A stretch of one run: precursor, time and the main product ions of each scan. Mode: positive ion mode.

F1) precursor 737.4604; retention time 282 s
101.0398[7]
109.0750[7]
129.0410[91]
130.0254[22]
147.0539[100]
151.0527[51]
175.0566[9]
184.0530[23]
191.0898[12]
279.2576[8]
291.2567[8]
381.2511[18]
407.3207[9]
408.3063[14]
425.3317[49]
426.3343[24]
429.3318[30]
430.3364[10]
437.1908[9]
437.3342[23]
557.3970[10]
558.3802[12]
559.3820[8]
575.4019[66]
576.4059[21]
577.4130[9]
734.4183[8]
735.4166[8]

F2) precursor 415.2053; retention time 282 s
107.0572[12]
119.0593[100]
120.0632[12]
133.0393[7]
135.0562[16]

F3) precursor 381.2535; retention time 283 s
81.0375[5]
105.0420[5]
209.0997[4]
379.2017[15]
381.2544[100]

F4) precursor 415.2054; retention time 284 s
91.0246[9]
105.0422[4]
107.0572[13]
119.0594[100]
120.0635[17]
133.0403[9]
135.0560[20]

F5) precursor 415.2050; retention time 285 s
91.0242[7]
107.0568[12]
119.0596[100]
120.0638[14]
133.0399[29]
133.0779[6]
134.0456[7]
135.0556[21]
189.1457[5]

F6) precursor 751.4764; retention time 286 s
84.0126[4]
101.0433[6]
129.0410[70]
130.0250[24]
147.0536[69]
149.0740[5]
165.0700[73]
166.0729[9]
184.0548[5]
189.1082[4]
279.2547[6]
291.2561[10]
407.3196[6]
408.3057[15]
420.3063[6]
425.3319[100]
426.3358[35]
427.3384[5]
437.1882[8]
437.3316[49]
438.3367[16]
443.3466[7]
571.4093[7]
572.3986[6]
589.4202[39]
590.4219[15]
591.4237[5]

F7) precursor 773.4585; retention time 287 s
105.0441[1]
131.0605[2]
133.0779[1]
163.0551[1]
166.0305[2]
184.0557[6]
275.1105[2]
285.1671[1]
293.1998[2]
317.1581[2]
317.1975[3]
345.1921[1]
361.1905[2]
381.2551[2]
407.2872[1]
437.1890[4]
444.3101[3]
447.3128[4]
451.2671[1]
498.2862[2]
610.3983[10]
611.3989[10]
612.4116[2]
627.3909[2]
756.4404[2]
771.3130[1]
771.4465[3]
773.4582[100]

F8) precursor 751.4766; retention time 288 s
101.0424[6]
102.0270[6]
109.0731[5]
129.0410[74]
130.0254[28]
147.0536[73]
153.0676[4]
165.0694[82]
166.0734[11]
184.0548[8]
189.1098[7]
279.2546[7]
291.2575[8]
407.3221[8]
408.3049[21]
420.3058[7]
425.3318[100]
426.3350[29]
437.1872[11]
437.3329[52]
438.1954[5]
438.3361[16]
443.3451[8]
571.4036[6]
572.4003[8]
589.4211[44]
590.4255[19]
749.4739[4]

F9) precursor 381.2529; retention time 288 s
107.0580[6]
145.0811[6]
159.0599[6]
163.0508[6]
173.1167[6]
351.2042[9]
379.2000[16]
381.2527[100]

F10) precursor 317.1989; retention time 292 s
67.0226[6]
93.0399[9]
109.0718[5]
117.0440[8]
121.0763[7]
129.0429[7]
131.0612[9]
147.0573[9]
157.0470[12]
171.0603[15]
173.0759[5]
175.0914[6]
187.0930[100]
188.0967[12]
199.0952[25]
209.1143[9]
213.1102[29]
225.0263[7]
227.1266[12]
269.1800[7]
315.1836[15]
317.1974[11]

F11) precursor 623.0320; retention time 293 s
269.9245[4]
289.9323[5]
331.9444[12]
351.9523[7]
373.9572[4]
393.9647[21]
395.9596[4]
413.9707[14]
415.9665[14]
455.9831[17]
457.9785[6]
475.9902[19]
477.9850[36]
540.0040[98]
541.0072[10]
558.0159[30]
623.0314[100]

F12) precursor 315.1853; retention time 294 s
107.0593[4]
117.0422[6]
129.0445[6]
131.0615[13]
133.0776[7]
143.0617[5]
145.0425[10]
147.0573[7]
147.0931[5]
157.0426[6]
159.0943[5]
171.0592[17]
173.0747[8]
187.0922[100]
188.0954[12]
199.0935[17]
209.1155[8]
213.1117[18]
214.1153[5]
227.1302[6]
315.1838[12]

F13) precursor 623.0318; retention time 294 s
125.9663[4]
289.9310[7]
290.9143[4]
291.9253[4]
329.9494[4]
331.9442[12]
351.9506[8]
353.9487[5]
373.9583[4]
393.9641[19]
395.9614[4]
413.9700[14]
415.9668[14]
455.9830[16]
457.9780[5]
475.9900[21]
477.9857[34]
478.9794[4]
540.0040[92]
541.0073[12]
558.0144[31]
565.2089[13]
566.2123[7]
623.0317[100]

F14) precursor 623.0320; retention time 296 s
125.9657[3]
287.9362[4]
289.9315[6]
290.9167[4]
311.9372[4]
331.9435[9]
333.9411[4]
351.9511[7]
353.9471[4]
393.9639[19]
413.9713[12]
415.9667[13]
455.9849[18]
457.9767[6]
475.9894[18]
477.9861[34]
478.9849[4]
540.0044[85]
541.0095[9]
558.0147[28]
565.2112[6]
565.2425[8]
610.2426[6]
623.0316[100]

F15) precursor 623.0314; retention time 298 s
129.0408[5]
130.0253[5]
147.0535[7]
269.9238[5]
287.9352[4]
289.9316[6]
291.9265[5]
331.9445[11]
333.9393[4]
351.9517[8]
353.9465[5]
373.9561[4]
391.9675[4]
393.9642[19]
413.9714[14]
415.9669[15]
455.9829[17]
457.9806[7]
475.9893[20]
477.9865[38]
478.9839[4]
540.0046[93]
541.0067[10]
558.0142[30]
565.2386[8]
610.2419[8]
623.0320[100]

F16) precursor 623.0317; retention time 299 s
129.0410[9]
130.0250[9]
147.0544[10]
269.9239[6]
287.9353[4]
289.9322[7]
291.9272[4]
329.9465[4]
331.9448[11]
333.9398[4]
351.9516[8]
353.9456[4]
373.9573[4]
393.9637[22]
413.9706[14]
415.9665[13]
455.9841[19]
457.9768[6]
475.9901[20]
477.9863[37]
478.9834[5]
540.0044[91]
541.0056[10]
558.0174[28]
559.0178[4]
565.2421[5]
610.2430[6]
623.0325[100]

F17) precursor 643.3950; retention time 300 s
169.0390[4]
347.2091[5]
349.2317[3]
496.3333[9]
497.3378[4]
515.3309[4]
520.2245[3]
539.2307[3]
554.2545[4]
556.2271[3]
563.2281[13]
564.2277[7]
580.2203[3]
581.2348[8]
582.2394[3]
583.2374[3]
584.2253[3]
591.2191[3]
623.2465[14]
624.2492[4]
625.2252[4]
625.3824[5]
626.3727[3]
640.2493[15]
640.4139[5]
641.2600[26]
641.3707[3]
643.3930[100]

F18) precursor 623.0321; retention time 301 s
125.9666[4]
129.0409[6]
130.0253[6]
147.0538[7]
269.9236[4]
287.9364[4]
289.9301[6]
290.9171[4]
291.9285[4]
329.9481[4]
331.9435[11]
333.9417[4]
351.9546[9]
353.9483[5]
393.9641[22]
413.9713[14]
415.9666[12]
455.9825[20]
457.3289[4]
457.9766[6]
475.9896[23]
477.9864[35]
540.0040[92]
541.0055[10]
558.0148[34]
607.2549[4]
623.0317[100]

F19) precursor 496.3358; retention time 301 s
86.0651[6]
104.0794[20]
124.9759[9]
184.0542[100]
185.0566[4]
313.2662[5]
493.3241[8]
494.3193[6]
496.3399[20]

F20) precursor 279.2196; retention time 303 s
67.0207[33]
79.0235[13]
81.0383[79]
91.0229[11]
93.0410[20]
95.0566[100]
96.0588[7]
105.0412[11]
107.0589[16]
109.0352[6]
109.0735[29]
110.0803[4]
117.0434[8]
121.0749[8]
123.0926[4]
131.0627[10]
133.0774[6]
135.0577[4]
135.0927[15]
137.0735[4]
145.0770[11]
147.0960[8]
149.1095[14]
159.0923[9]
173.1113[4]

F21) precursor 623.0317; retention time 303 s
269.9237[4]
289.9315[5]
331.9445[9]
351.9505[7]
393.9631[18]
413.9708[12]
415.9672[11]
455.9819[17]
457.9770[6]
475.9899[18]
477.9865[37]
478.9880[5]
540.0048[90]
541.0063[10]
558.0145[26]
623.0317[100]

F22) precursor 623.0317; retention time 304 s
289.9319[5]
331.9442[8]
351.9521[7]
373.9581[4]
393.9646[20]
413.9713[9]
415.9659[11]
455.9829[16]
457.9787[4]
475.9892[17]
477.9853[34]
540.0039[83]
541.0071[10]
558.0154[26]
565.2417[7]
607.2570[5]
610.2417[8]
623.0321[100]

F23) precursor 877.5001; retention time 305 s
184.0540[100]
185.0574[6]
719.3970[11]
720.4089[5]
791.4206[4]
831.4574[6]
877.4976[12]

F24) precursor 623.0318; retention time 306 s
125.9664[4]
269.9250[6]
289.9315[8]
290.9174[4]
291.9265[4]
311.9352[4]
331.9440[12]
333.9399[4]
351.9518[8]
352.9349[4]
353.9471[5]
393.9633[21]
413.9699[12]
415.9656[14]
455.9825[19]
457.9798[6]
475.9894[23]
477.9852[35]
540.0039[96]
541.0066[11]
558.0151[33]
565.2438[6]
607.2523[5]
610.2407[6]
623.0316[100]

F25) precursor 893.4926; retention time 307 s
184.0545[100]
385.1777[16]
425.1838[70]
426.1891[14]
497.1896[16]
585.2913[13]
608.3082[13]
609.2908[18]
625.3188[47]
626.3287[13]
649.3231[26]
650.3265[13]
665.3526[23]
689.3539[35]
690.3520[13]
703.3666[15]
717.3857[38]
718.3871[23]
735.3942[97]
736.4041[35]
737.3929[12]
789.4400[17]
807.4151[17]
847.4475[46]
848.4513[27]
859.4824[21]
891.5055[16]
893.4959[71]

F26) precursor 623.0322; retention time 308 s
269.9232[4]
289.9316[6]
290.9171[4]
331.9442[8]
333.9401[4]
351.9503[7]
393.9639[16]
413.9705[11]
415.9667[12]
455.9835[15]
457.9812[5]
475.9901[17]
477.9865[35]
478.9811[4]
540.0044[85]
541.0070[8]
558.0149[28]
565.2442[4]
610.2436[4]
623.0311[100]

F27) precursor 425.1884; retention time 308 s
93.0436[7]
95.0560[11]
107.0582[10]
121.0755[15]
123.0910[10]
131.0617[7]
133.0750[10]
135.0935[7]
145.0787[11]
147.0929[13]
157.0785[7]
159.0954[15]
161.1092[9]
173.1116[8]
179.1248[6]
183.1000[8]
184.0544[10]
185.1143[8]
187.1292[11]
199.1323[9]
211.1309[10]
213.1416[9]
216.0583[100]
217.0630[21]
369.1854[6]
394.2985[7]
423.2283[8]
425.1870[52]

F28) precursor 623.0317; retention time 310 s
289.9301[5]
331.9442[10]
351.9511[6]
353.9489[4]
373.9558[4]
393.9638[18]
395.9605[4]
413.9709[9]
415.9662[11]
455.9840[15]
457.9786[4]
475.9894[16]
477.9852[30]
540.0039[85]
541.0073[8]
558.0147[28]
563.2284[22]
564.2303[8]
579.2590[6]
623.0321[100]

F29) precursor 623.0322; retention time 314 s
269.9237[4]
287.9367[4]
289.9305[5]
331.9445[11]
351.9529[7]
353.9472[4]
393.9639[18]
395.9588[4]
413.9702[12]
415.9666[10]
455.9821[16]
457.9792[5]
475.9903[18]
477.9857[33]
540.0041[83]
541.0065[9]
552.2352[15]
553.2400[5]
553.2776[4]
558.0140[25]
563.2279[5]
565.2440[16]
566.2485[5]
579.2584[8]
581.2751[11]
607.2543[7]
608.2323[7]
623.0317[100]

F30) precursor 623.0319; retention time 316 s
269.9235[4]
287.9355[5]
289.9300[8]
290.9159[5]
311.9362[4]
331.9442[13]
351.9514[7]
353.9485[6]
393.9635[24]
413.9698[14]
415.9654[14]
455.9836[20]
457.9780[8]
475.9902[22]
477.9861[36]
540.0038[90]
541.0077[11]
552.2366[8]
558.0154[31]
559.0217[4]
563.2283[9]
564.2310[4]
565.2426[9]
579.2578[5]
581.2764[8]
607.2540[7]
608.2298[7]
623.0315[100]

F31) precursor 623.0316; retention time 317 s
269.9246[4]
287.9364[5]
289.9312[5]
291.9273[4]
329.9493[4]
331.9449[11]
351.9520[9]
393.9649[24]
413.9711[17]
415.9684[12]
455.9822[19]
457.9803[5]
475.9901[20]
477.9860[35]
478.9868[4]
540.0045[90]
541.0094[10]
552.2349[5]
558.0151[32]
559.0189[4]
563.2279[13]
564.2333[7]
565.2412[9]
566.2496[4]
581.2737[5]
607.2553[11]
621.4045[5]
623.0323[100]

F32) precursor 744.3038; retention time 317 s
460.2223[41]
461.2263[19]
488.2184[4]
492.2494[45]
493.2530[13]
505.2221[22]
506.2239[8]
515.2426[5]
519.2361[11]
520.2446[100]
521.2485[36]
522.2509[6]
531.2349[15]
532.2404[7]
559.2328[19]
560.2344[9]
591.2606[59]
592.2664[54]
593.2678[16]
744.3063[69]

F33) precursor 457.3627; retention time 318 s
95.0567[12]
107.0577[13]
109.0737[13]
119.0603[12]
121.0758[16]
133.0766[17]
135.0934[12]
145.0773[8]
147.0936[17]
149.1105[11]
159.0954[12]
161.1109[12]
163.1282[10]
173.1126[9]
175.0926[9]
175.1267[11]
177.1440[8]
187.1280[9]
189.1448[12]
203.1641[8]
215.1647[9]
217.1413[9]
235.1521[14]
303.2229[7]
439.3541[18]
455.3120[8]
455.3462[12]
457.3634[100]

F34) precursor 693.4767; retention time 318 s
95.0189[1]
107.0571[2]
147.0942[1]
184.0547[11]
185.0590[1]
185.1136[1]
186.0486[1]
207.1199[1]
223.1124[1]
229.0694[1]
258.0820[1]
273.1744[1]
279.1099[1]
281.1225[2]
293.1964[1]
295.1353[1]
313.2642[1]
333.1753[1]
335.2060[1]
349.2298[2]
365.2163[1]
395.2694[2]
658.4272[1]
690.4164[2]
690.4750[2]
691.4112[6]
691.4465[5]
693.4759[100]

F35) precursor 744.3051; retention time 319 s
184.0531[5]
460.2224[56]
461.2272[26]
462.2296[7]
488.2129[4]
492.2493[50]
493.2503[18]
505.2204[25]
506.2257[7]
515.2386[5]
519.2383[13]
520.2440[100]
521.2479[37]
522.2496[5]
531.2363[18]
532.2430[7]
533.2515[6]
559.2332[20]
560.2366[11]
591.2598[49]
592.2666[43]
593.2675[14]
744.3047[57]

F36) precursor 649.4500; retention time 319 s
105.0418[1]
184.0543[26]
201.1107[1]
337.2222[2]
463.2942[1]
475.2935[1]
646.3818[1]
646.4625[2]
647.3700[2]
647.4141[3]
647.4508[4]
649.4504[100]

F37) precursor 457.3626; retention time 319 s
93.0405[11]
95.0570[17]
107.0568[21]
109.0731[31]
119.0590[34]
121.0749[29]
123.0917[12]
133.0772[17]
135.0925[27]
145.0774[14]
147.0928[23]
149.1096[29]
157.0781[10]
159.0976[10]
161.1104[20]
163.0896[10]
163.1255[14]
173.1127[19]
175.1293[22]
187.1314[19]
189.1093[12]
189.1467[18]
203.1620[21]
217.1424[25]
217.1793[16]
235.1534[12]
455.3499[13]
457.3629[100]

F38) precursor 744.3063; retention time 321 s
184.0534[5]
460.2229[55]
461.2264[28]
462.2299[7]
488.2129[5]
489.2215[4]
492.2498[53]
493.2513[14]
505.2208[27]
506.2218[7]
519.2372[20]
520.2446[100]
521.2473[39]
522.2473[5]
531.2372[20]
532.2396[12]
533.2521[8]
559.2347[16]
560.2377[11]
561.2480[4]
591.2596[53]
592.2653[45]
593.2672[13]
685.2903[5]
744.3046[56]

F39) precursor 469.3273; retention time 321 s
109.0731[6]
133.0766[9]
135.0931[7]
147.0925[5]
149.1102[5]
159.0950[8]
161.1123[7]
163.1259[8]
171.0983[5]
173.1092[5]
175.1268[7]
187.1292[8]
189.1451[22]
191.1607[5]
199.1297[5]
201.1455[5]
205.1400[5]
207.1574[6]
217.1414[10]
233.1373[14]
235.1525[9]
271.1928[6]
405.3032[8]
423.3186[31]
424.3206[9]
451.3169[5]
467.3094[7]
469.3264[100]

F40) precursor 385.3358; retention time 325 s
81.0382[4]
84.0138[43]
95.0562[8]
97.0718[7]
102.0272[28]
109.0734[8]
123.0902[4]
130.0252[100]
131.0280[6]
135.0912[4]
148.0375[81]
268.2870[25]
269.2908[5]
292.2894[11]
293.2889[5]
310.2983[22]
311.3004[7]
385.3354[11]

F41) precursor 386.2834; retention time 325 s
81.0384[4]
84.0134[51]
93.0401[4]
95.0564[10]
102.0267[29]
109.0734[7]
130.0251[100]
131.0283[6]
148.0378[74]
149.0416[5]
149.1095[4]
268.2877[25]
269.2909[5]
292.2881[10]
310.3005[18]
311.3001[6]

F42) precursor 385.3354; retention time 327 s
83.0546[6]
84.0134[30]
93.0402[6]
95.0559[11]
96.0522[5]
97.0356[9]
97.0725[11]
102.0264[16]
103.0218[9]
107.0570[6]
109.0732[9]
111.0895[6]
123.0906[5]
130.0251[64]
135.0919[6]
148.0376[49]
149.1093[7]
268.2870[100]
269.2907[14]
275.2605[5]
282.3033[7]
292.2886[22]
293.2763[9]
294.2735[5]
310.3000[58]
311.2972[19]
312.3010[5]
385.3347[16]

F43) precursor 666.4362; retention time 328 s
184.0539[100]
185.0579[6]
259.1563[15]
663.4081[22]
664.4124[11]
666.4327[12]

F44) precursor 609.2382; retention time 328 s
184.0543[3]
427.3585[3]
476.2195[4]
477.1887[8]
478.1891[5]
493.2260[3]
503.2068[6]
504.2087[11]
505.2179[3]
517.2192[3]
521.2194[3]
522.2126[3]
533.2166[10]
536.2028[3]
549.2137[72]
550.2180[46]
551.2228[12]
552.2259[6]
553.2450[3]
565.2448[3]
581.2498[3]
592.2704[7]
593.2384[6]
605.4239[6]
606.4260[44]
607.2578[4]
607.3840[16]
609.2346[100]

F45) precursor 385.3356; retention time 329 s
69.0370[6]
81.0387[9]
83.0538[15]
84.0136[22]
85.0092[6]
95.0562[10]
96.0522[7]
97.0360[10]
97.0722[10]
102.0268[15]
103.0229[8]
107.0581[8]
109.0733[10]
111.0910[6]
121.0754[11]
130.0251[41]
135.0925[6]
148.0371[36]
149.1096[8]
163.1264[4]
268.2866[100]
269.2911[15]
282.3039[6]
292.2884[25]
293.2858[8]
310.2990[57]
311.2997[27]
385.3360[15]

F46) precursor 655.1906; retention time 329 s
495.1490[6]
522.1359[6]
523.1411[4]
595.1672[100]
596.1706[38]
597.1661[59]
598.1678[23]
599.1643[21]
600.1667[4]
626.1508[10]
627.1562[4]
627.1899[4]
628.1492[6]
655.1891[19]

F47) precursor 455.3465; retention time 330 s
81.0392[13]
95.0562[18]
107.0577[16]
109.0738[33]
119.0590[33]
121.0752[21]
123.0919[13]
133.0772[28]
135.0936[30]
145.0786[20]
147.0928[35]
149.1126[15]
159.0966[19]
161.1096[29]
173.1137[15]
175.1274[17]
185.1183[12]
187.1309[13]
189.1439[22]
191.1603[14]
199.1268[12]
201.1450[29]
203.1602[23]
231.1567[13]
247.1563[17]
437.3341[22]
453.3395[20]
455.3477[100]

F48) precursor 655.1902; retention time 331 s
184.0541[5]
467.3692[5]
493.0969[5]
495.1481[6]
522.1363[5]
523.1362[4]
595.1674[100]
596.1699[40]
597.1656[52]
598.1686[24]
599.1656[23]
626.1508[12]
627.1533[6]
627.1909[6]
628.1516[7]
655.1893[18]

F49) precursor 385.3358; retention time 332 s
82.0354[4]
95.0584[8]
96.0520[7]
97.0356[15]
97.0724[8]
103.0219[11]
107.0573[6]
109.0748[8]
111.0546[5]
111.0883[6]
121.0758[11]
123.0917[5]
135.0923[9]
149.1098[9]
268.2873[100]
269.2897[28]
282.3054[7]
292.2874[33]
293.2774[6]
293.2880[8]
294.2714[6]
310.3001[54]
311.2992[20]
324.3149[5]
385.3331[18]

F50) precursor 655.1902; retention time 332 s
184.0538[8]
495.1504[7]
522.1367[7]
523.1401[5]
595.1677[100]
596.1705[39]
597.1663[57]
598.1659[21]
599.1638[20]
600.1669[4]
626.1534[11]
627.1609[5]
628.1496[6]
655.1885[17]

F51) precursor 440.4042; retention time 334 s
95.0565[5]
102.0641[16]
107.0591[7]
109.0739[11]
119.0602[7]
121.0753[7]
123.0900[7]
133.0766[10]
135.0928[9]
137.1088[5]
145.0772[6]
147.0928[15]
149.1091[6]
159.0977[7]
171.0953[6]
173.1122[6]
175.1275[7]
187.1291[5]
189.1455[7]
201.1451[7]
203.1628[5]
283.2506[61]
284.2550[16]
300.2775[16]
340.3119[100]
341.3155[24]
421.3415[5]
440.4051[41]

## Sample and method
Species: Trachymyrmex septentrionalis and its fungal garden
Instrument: impact HD
Material: fungus garden
Latitude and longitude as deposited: 35.86 N, 78.76 W
Extract: dichloromethane:methanol 2:1
Title: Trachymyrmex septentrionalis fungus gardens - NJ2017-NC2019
